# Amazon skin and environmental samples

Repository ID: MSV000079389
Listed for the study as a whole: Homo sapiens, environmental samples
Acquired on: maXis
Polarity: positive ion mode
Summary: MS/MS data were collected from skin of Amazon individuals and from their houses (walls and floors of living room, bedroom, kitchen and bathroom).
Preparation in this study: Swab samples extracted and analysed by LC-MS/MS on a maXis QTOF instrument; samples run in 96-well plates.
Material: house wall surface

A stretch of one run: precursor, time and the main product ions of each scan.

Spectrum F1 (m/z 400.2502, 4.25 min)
strong (>30%): 302.2847
medium (5-30%): 400.2469 303.2873 99.0456 210.2196 183.1029 167.0688 143.1052 398.2190 320.3013 197.1287 365.2355 125.0574 347.2296 366.2264 345.2064 381.2294 211.2276 241.1873
weak (<5%): 385.2197 207.1051 151.1140 381.2020 344.2680 225.2055 380.2422 251.1559 225.1215 227.1127 345.2444 398.2977 184.1423 189.1291 322.6561 91.0579 153.0681

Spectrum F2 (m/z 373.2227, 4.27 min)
strong (>30%): 373.2209 357.1990 137.0972 143.1084 355.2054 353.2288 123.0800 211.0683 371.1818 167.1084 153.0903 356.2039 127.1126 173.1684 295.1897 337.1909 209.1190 371.2064 102.0182 295.1565 147.0628 353.2029 180.1092 99.0453
medium (5-30%): 145.1068 189.1144 260.0457 199.0848 219.0987 356.2813 95.0510 241.0886 107.0918 179.0702 234.1141 237.0832

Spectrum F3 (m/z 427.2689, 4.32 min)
strong (>30%): 117.0907 175.1326 165.0919 125.0952 225.1448 123.0799 427.2657 425.2165 409.2243 409.2626 425.3042 151.0733 425.2321 351.2143 393.2624 175.1088 99.0437 163.1115 233.1721 391.2537 425.3148 211.0904 118.0961 99.0805 235.1646 159.1176 109.0629 107.0857 237.1443 171.1415 329.2158
medium (5-30%): 195.1019 221.1581 268.1625 269.2007 410.1837

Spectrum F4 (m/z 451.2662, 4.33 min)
strong (>30%): 451.2646 449.2516
medium (5-30%): 335.1810 393.2253 433.2561 448.3023 449.3007 431.2562 435.2395 336.1842
weak (<5%): 133.1026 221.1559 432.2716 251.1292 415.2681 226.1104 159.1184 124.0811 351.1747 295.1523 171.0995 209.0778 195.0985 436.2784 125.0922 171.0375 245.1442 363.2193 435.2775 261.1620 315.2098 413.2596 229.1579 329.1617 449.1640 326.6740

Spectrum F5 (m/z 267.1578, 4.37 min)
strong (>30%): 267.1566 249.1481
medium (5-30%): 251.1630 125.0595 149.1322 249.1100 263.0775 249.1811 209.1223 186.1324 95.1245 193.1573 93.0707 127.1116 231.1060 89.0622 123.0834 189.1158 176.0711 95.0509 111.0850 191.0988 221.0952 97.0832 149.0958 99.0821 131.0873 151.1090 231.1331 233.1586 185.1279 97.0989 161.0970 236.2297 248.1638 163.1088

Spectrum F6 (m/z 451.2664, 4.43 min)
strong (>30%): 451.2664
medium (5-30%): 449.2495 433.2563 335.1804 251.1246 309.1653 434.2508 449.2932 391.2097 183.0977 147.0796 262.1434 169.0881
weak (<5%): 217.1434 431.2758 95.0468 448.3023 291.1568 225.1102 353.2152 125.0937 207.1023 310.1659 209.0832 233.1144 431.2353 163.1106 277.1823 435.2401 393.2238 228.1372 388.2492 420.7946 416.2458 284.1439 204.0978

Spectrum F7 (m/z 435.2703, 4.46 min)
strong (>30%): 435.2726
medium (5-30%): 433.2507 433.2214 417.2632 401.2201 419.2374 417.2227 295.1490 229.1378 319.1466 231.1207 227.1328 291.1904 336.2487 236.1307 275.1948 333.1268 319.1896 213.1115 362.2198 139.0736 187.0929 159.1199 149.0993 207.0994 258.1863 98.1046 245.1367
weak (<5%): 373.1374 175.1154 201.0757 380.2867 341.2077 272.2035 155.1115 207.1398

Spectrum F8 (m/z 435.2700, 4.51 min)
strong (>30%): 435.2700
medium (5-30%): 433.2171 433.2552 417.2565 378.2332 127.0753 377.2265 159.1160 419.2589 239.1232 187.1112 170.1158 418.2572 235.1025 119.0497 173.1369 137.0600 227.1299 307.1660 184.0283 383.2529 277.7253 210.1691 205.1158 336.2547 390.2731 291.1941 377.1665 169.1293 417.2216 166.0947 269.1649 335.1823
weak (<5%): 143.0878 195.1714 367.2315

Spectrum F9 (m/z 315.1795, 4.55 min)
strong (>30%): 315.1823 313.2374 171.1030
medium (5-30%): 121.1029 279.1996 277.2119 269.1551 295.2262 313.2032 125.0997 126.1001 153.0913 109.1010 175.0729 189.1143 201.1066 177.0936 191.1649 187.1519 281.1712 128.9354 209.1184 245.1543 149.0269 256.2254 265.1777 283.1218 295.1914 105.0721 213.1482 218.1080 231.2120 298.2240 167.1417 227.0950 243.1772

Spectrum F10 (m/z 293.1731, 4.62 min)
strong (>30%): 293.1710 99.0451 161.1329 147.1119 127.0709 257.1978 275.2005 235.1291 211.1648 131.0876 155.1087 115.0418 275.0714 85.0650 192.1559 177.1679 253.1070 277.2227 162.1067 172.1091 276.2033 151.1074 163.0779 258.1897 121.0989 170.1107 89.0567 107.0865 237.1446 276.1639 284.0963 110.0603 171.1115 123.1175 175.1440 219.0929

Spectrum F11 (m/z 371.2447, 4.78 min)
strong (>30%): 371.2425 109.1033 328.2482 229.1434
medium (5-30%): 192.0761 200.2004 369.3043 109.0628 107.0877 335.2160 121.1077 369.2648 256.1685 111.0784 337.1998 209.1543 185.0305 151.1082 171.0950 353.2314 253.1736 317.2064 255.1647 353.2711 277.1561 294.1528 134.1064 342.7056 353.1842 175.0963 176.1480 212.1374 234.0748 309.1790 99.0799 113.0536

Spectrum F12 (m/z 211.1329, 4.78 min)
strong (>30%): 211.1351 95.0503 111.0423 147.1200 193.1214
medium (5-30%): 159.0359 168.0582 159.1187 162.9914 193.0830 139.1132 169.0933 91.0565 101.0227 99.0431 123.1132 135.1189 95.0835 147.0364 149.0635 149.0902 153.0954 175.1505 200.0876 152.9921 186.0541 101.0966 113.0610 141.0690 158.1071 183.0993 133.0884 192.1505 194.0955 137.0972 193.1583

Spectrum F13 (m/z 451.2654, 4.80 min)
strong (>30%): 451.2672 449.2518
medium (5-30%): 433.2609 351.2166 137.0612 203.1150 299.1898 177.1260 179.1049 123.0793 209.0784 257.1543 391.2162 337.1304 137.0973 225.1550 415.2303 431.2556 249.1502 373.2337 410.3390 183.1010 227.1264 184.1013 274.1594 136.0332 121.1042 448.2296 267.1584 111.0532 319.1544 377.1924 350.2396 280.1893 189.1364 219.1035

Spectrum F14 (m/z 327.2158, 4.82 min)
strong (>30%): 327.2140 293.2104
medium (5-30%): 167.1060 291.1920 151.1113 143.1069 125.0964 157.1217 191.1076 95.0859 155.1031 311.2228 231.0579 309.2090 273.1814 153.0939 157.1057 207.1069 310.3123 121.1001 171.1052 153.1260 205.0560 269.2237 277.0962 183.0937 203.1438 205.1984 325.1591 239.1078 275.2013 283.0817 165.1302 171.1364 267.1542 309.1691

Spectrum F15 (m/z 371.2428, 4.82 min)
strong (>30%): 371.2416
medium (5-30%): 229.1429 109.0999 133.1014 177.0910 355.2528 209.1544 278.2026 369.2990 317.2091 181.1264 337.2271 328.2511 187.1138 321.2368 353.2016 199.1334 137.0949 221.1605 105.0749 113.0947 171.1156 186.1353 354.2018 86.0976 111.0825 118.0939 197.1164 127.1012 309.2661 155.1107 130.0395 153.0915 167.0698 207.1367 237.1536

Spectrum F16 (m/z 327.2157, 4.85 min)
strong (>30%): 327.2121 311.2207 123.0787 291.1934 125.0975 293.2122 267.2642
medium (5-30%): 99.0461 139.1143 307.1940 123.1152 167.1097 293.1722 165.1292 151.0774 111.0840 275.1994 84.0831 205.1670 139.0810 151.1111 183.1663 210.1922 118.0831 201.1912 239.1553 155.0719 206.0907 149.0982 211.1287 218.1315 238.1097 148.8522 170.1183 243.1798 97.1009

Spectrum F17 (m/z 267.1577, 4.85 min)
strong (>30%): 267.1572
medium (5-30%): 248.1184 209.1169 251.2005 149.1298 231.1304 251.1630 249.1856 221.1693 250.1566 207.1349 186.1190 213.1308 191.1484 151.0798 223.1814 141.0877 167.1134 99.0758 112.0442 114.0910 96.0479 223.1131 192.1116 249.1504 120.0790 169.0986 121.1012 173.1298 224.1179 236.0832 191.1127 205.1015 237.1107 97.0676 111.0794

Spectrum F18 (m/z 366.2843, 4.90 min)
strong (>30%): 99.0800 157.1225 350.2664 349.2591 181.0843 155.1427 215.1639 329.2591 349.2004 347.2210 366.2821 137.0576 307.1508 347.1653 133.1029 183.1394 364.3199 149.0957 247.2205 216.1716 141.0948 263.1646 351.1859 167.1067 101.0965
medium (5-30%): 221.1146 135.0448 127.0708 280.2222 307.2345 157.1484 267.1659 115.0907 151.0383 213.0988 246.1463

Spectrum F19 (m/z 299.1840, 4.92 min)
strong (>30%): 299.1812 111.0452 107.0464 129.0537 281.1701 101.0604
medium (5-30%): 121.0993 239.2375 279.2187 109.1007 132.0946 130.0574 205.1611 257.1776 139.1485 143.1091 192.0784 171.0712 198.0759 153.0913 111.0803 280.9680 99.0797 135.0770 238.1770 280.1954 89.0616 240.1385 282.2057 95.0900 147.0687 160.0551 193.0919 263.1981 144.0906 127.0758

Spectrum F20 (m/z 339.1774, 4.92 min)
strong (>30%): 339.1768
medium (5-30%): 240.2315 337.1941 320.2330 112.0757 85.0281 171.0764 321.2468 191.1510 144.9773 127.1155 149.0971 109.0654 291.2407 310.2839 330.6600 304.2274 173.1368 107.0866 124.0854 148.1132 195.0992 219.1108 271.1219 285.1774 181.0601 151.0759 135.0807 161.1006 311.1811 139.1110 143.1067 253.1445 193.1268 215.2662 245.0464

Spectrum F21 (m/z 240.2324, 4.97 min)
strong (>30%): 223.1644 221.1488 95.0491 175.1151 139.1112 203.1759 218.1112 212.2061 135.1143 165.1278 185.1143 187.0669 205.1605 211.1013 225.0894 185.0954 121.0658 161.1337 183.1073 221.0808 82.9784 179.1102 163.0574 175.1467 224.1687 195.0632 195.1021 89.0604 205.1188 223.1353 97.1010 95.0820 184.1256 203.1079 224.1062 141.1268

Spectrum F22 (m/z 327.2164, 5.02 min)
strong (>30%): 327.2132 307.2209 135.0795 309.2086 290.1816 186.1445 325.2058
medium (5-30%): 141.1255 234.1201 196.1391 307.1893 309.2615 104.0644 221.9565 311.1871 312.1958 289.1785 142.0647 209.1520 149.1008 179.1447 226.1613 99.0848 111.1160 97.0657 107.0852 121.1051 123.0425 311.2114 83.0544 171.0999 293.2394 309.1367 127.0755 295.2275 123.0182

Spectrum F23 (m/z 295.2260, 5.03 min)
strong (>30%): 277.2175 259.2071 177.1631 277.1779 121.1008 99.0826 278.2174 279.2274 149.0230 109.1005 133.1001 209.1131 149.1311 125.0945 135.1174 261.2202 284.7229 235.1798 202.8782 120.0790 207.1347 217.1958 99.0439 193.0607
medium (5-30%): 141.0877 83.0870 123.0826 222.1341 177.0936 171.1025 295.2234 81.0680 190.1327 193.1684 264.1136 85.0282

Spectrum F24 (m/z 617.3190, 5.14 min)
strong (>30%): 411.1996 227.1279 415.2325 617.3218 581.2945 614.3358 171.1014 615.3829 429.2141 397.2232 615.3270 444.2690
medium (5-30%): 563.2808 319.1918 563.3726 599.3331 153.0903 167.0697 413.2178 563.3185 323.1587 335.2214 411.2352 416.2279 227.1592 387.2426 598.3622 307.1894 367.2011 175.1124 265.1439 425.2495 599.3451 614.4089 179.1013 398.2165

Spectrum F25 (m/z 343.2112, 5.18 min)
strong (>30%): 343.2110 125.0964 107.0897 240.2306 197.1566 179.1414 142.1168 137.1321 109.0967
medium (5-30%): 325.1994 341.2660 184.1389 145.1055 240.3020 257.1826 153.1287 306.2457 117.0699 326.2382 112.0779 99.0842 296.1676 309.2002 247.1736 307.2012 328.2102 213.1598 97.1008 235.1982 266.1790 300.1462 336.1562 341.1940 289.1784 241.2332 130.0485

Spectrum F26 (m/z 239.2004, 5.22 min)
strong (>30%): 111.1168 135.1164 221.1853 211.2123 218.1226 124.0500 79.0526 95.0864 113.0988 222.1889 155.1065 83.0834 193.1960 123.1203 97.1048 178.1240 195.1713 81.0716 113.9610 107.0855 169.1227 183.0667 221.1506 99.0837 137.0576 137.1344 156.0910 220.1238 221.1160 182.0835 125.0952 180.0797 223.1341 204.1800 225.9938 122.1004

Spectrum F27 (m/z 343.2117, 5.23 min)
strong (>30%): 343.2097 325.2321 241.2335 93.0707 240.2324 334.1616 327.1759 341.2639 189.1161 311.1426
medium (5-30%): 341.1848 267.1528 137.1297 336.1962 207.1393 308.2912 280.2322 324.2924 157.1235 99.0820 111.0782 139.1115 159.1209 247.1048 308.2353 279.1250 321.1495 107.0850 132.0649 287.2073 323.2228 125.0988 182.1157 289.2227 337.2505 341.2123

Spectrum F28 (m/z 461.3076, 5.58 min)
strong (>30%): 461.3069
medium (5-30%): 227.1241 95.0489 125.0945 125.0604 127.1105 161.1323 441.3175 137.0967 215.1263 221.1514 167.1055 97.0644 109.1006 443.3239 443.2709
weak (<5%): 363.7688 134.1130 145.0995 207.1365 329.2029 91.0517 163.0545 273.1510 143.0663 166.0910 231.1351 261.1891 419.1727 176.1160 93.0680 229.0494 444.2634 459.3116 193.1628 167.0671

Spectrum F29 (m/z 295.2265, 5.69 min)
strong (>30%): 277.2152 295.2239 121.1023 95.0819 105.0693 278.2199 167.1062 276.2011 231.2150 195.1020 279.1883 259.1679 145.1283 123.0778 156.9915 240.0309 83.0526 99.0789 113.0968
medium (5-30%): 109.0999 257.1300 94.0708 135.1177 147.0853 161.1304 255.2304 260.1739 109.0655 205.1911 219.1428 233.2206 97.0998 164.1063 279.2283 135.0448 183.0991

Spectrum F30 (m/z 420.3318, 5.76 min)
strong (>30%): 420.3312
medium (5-30%): 162.0783 219.1789 120.0661 367.2964 161.1337 405.2550 205.1273 132.0641 183.0965 402.3243 116.0686 235.1678 125.0953 193.1355 401.3237 378.2317 118.0837 229.1671 368.1352 403.3074 385.2818 124.0391 379.2221 93.0708 181.0925 209.1290 144.0653 206.1250 360.2627 366.3007 204.1177 261.2525 308.2216 189.1637 215.1528

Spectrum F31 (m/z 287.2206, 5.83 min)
strong (>30%): 287.2239
medium (5-30%): 223.2030 109.1021 269.2108 215.1761 251.2021 172.0583 163.1562 137.1298 156.0762 205.1936 135.1198 233.1902 149.1337 152.1202 141.0901 172.0765 179.1792 271.2499 158.0170 167.1443 218.1932 95.0840 139.1111 156.1184 215.1454 125.0944 141.1715 206.2021 111.0469 87.0475 224.1983 271.2189 191.1457 85.0667 195.1371

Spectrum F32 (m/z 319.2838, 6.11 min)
strong (>30%): 255.2271 153.1226 151.0985 301.2469 81.0733 101.0645 219.2045 133.0960 109.1054 183.0990 299.2581 317.2496 131.0866 277.1324 279.9061 89.0614 107.0855 317.2158 317.1872 95.0858 137.0948 145.0995 273.2255 226.2150 257.2191 107.0547 109.0655 280.1989 217.1138 299.1653 303.1743 306.0542 150.1234 187.1673 237.2155 303.2257

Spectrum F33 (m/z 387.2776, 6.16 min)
strong (>30%): 369.2615 137.1083 385.2927 327.0739 177.1659 385.2581 87.0456 99.0807 157.0870 175.0949 101.0945 287.2444 175.1330 108.0865 233.1711 233.0383 117.0925 191.1264 245.2364 129.0941 378.2507 351.2654 371.2787 129.0573 217.1967 203.1303 349.2706 152.0637 293.2631 348.2811 150.0966 166.1297 107.0485 138.1023 176.0976 247.2298

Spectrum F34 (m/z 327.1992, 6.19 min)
strong (>30%): 325.2771 91.0541 307.2310 308.2685 215.0244 286.2817 279.0963 307.2628 291.1970 223.0784 309.2430 251.0657 167.0818 189.1117 143.1116 85.1022 133.0997 173.0899 131.0856 109.0986 159.0104 309.2729 138.0463 199.0464 195.0825 209.0754 261.1207 285.2741 294.1900 95.0510 125.1308 289.1650 137.1313 137.0612 233.0415 185.0267

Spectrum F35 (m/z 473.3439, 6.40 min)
strong (>30%): 473.3441 201.1458 127.1140 311.2357 148.1230 457.3064 471.3416 203.0900 143.0688 215.1761 327.2588 440.3429
medium (5-30%): 275.1834 453.3290 331.2198 457.3330 455.3221 395.3204 131.0720 107.0841 455.2935 455.3500 185.1292 215.1265 243.1746 99.0798 129.0610 135.1142 159.1160 271.1615 97.0951 427.3573 109.1005 121.1030 189.1281 264.2673

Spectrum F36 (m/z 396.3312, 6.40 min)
strong (>30%): 379.3081 299.1604 380.3080 377.2717 199.0736 149.1313 133.0862
medium (5-30%): 249.1812 381.2752 352.2289 101.0586 107.0897 229.2784 123.1201 232.0774 394.2595 239.1478 394.6922 138.0953 329.7103 383.7262 381.2029 121.0986 137.0995 155.1035 131.0685 161.1287 188.1396 98.9828 143.0780 226.1812 295.2310 361.2746 151.1532 261.2236 313.2857

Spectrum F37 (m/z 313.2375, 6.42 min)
strong (>30%): 313.2342 279.2330
medium (5-30%): 277.2170 113.0590 295.2281 296.2318 270.2516 297.2352 231.2142 141.1248 149.0924 135.1147 95.0847 91.0553 296.2874 292.1578 85.0631 295.1660 153.1690 132.1015 259.1423 165.1650 174.0957 154.0807 93.0765 107.0876 115.0749 86.0616 127.0700 217.1930 251.2361 147.1182 137.1321 111.0427 169.1226 95.0509

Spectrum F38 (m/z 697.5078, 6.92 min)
strong (>30%): 157.1218 99.0796 694.4765 695.4484
medium (5-30%): 117.0926 619.4479 101.0960 695.3927 215.1645 695.4764 231.1588 313.2323 693.4677 227.1270 513.3373 89.0603 695.4556 158.1250 115.0745 387.2482 187.1440 371.2436 407.3087 331.2474 389.2848 355.2416 681.4156 159.1350 679.5151 291.1696 401.2107 273.2025 109.1053 147.1157 216.1664 313.1483

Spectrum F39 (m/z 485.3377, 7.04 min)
strong (>30%): 298.2730 447.2921 117.0911 157.1026 186.1237 95.0852 439.3183 469.3043 193.1275 483.3434 233.1741 173.0961 483.3153 244.1627 105.0686 299.2015 215.1448 466.4036 482.3220 313.2008 165.1225 147.1133 295.2216 148.0624 329.1940
medium (5-30%): 297.2239 281.1908 389.2452 123.1187 141.1302 467.3734 468.3214 163.1175 109.1028 483.1973 285.1793

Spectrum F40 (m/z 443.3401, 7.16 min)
strong (>30%): 443.3347
medium (5-30%): 119.0859 427.3489 347.3141 163.1503 137.1344 427.2991 441.3367 123.1153 313.2097 349.2703 217.1468 441.2960 159.1169 424.3252 425.3165 245.2270 426.3306 285.2434 184.0849 197.1119 323.2514 95.0877 148.1205 97.0656 97.0998 243.2207 381.2997 129.0912 155.1510 203.1869 300.2701 98.0612 109.0655 268.9756 129.0573
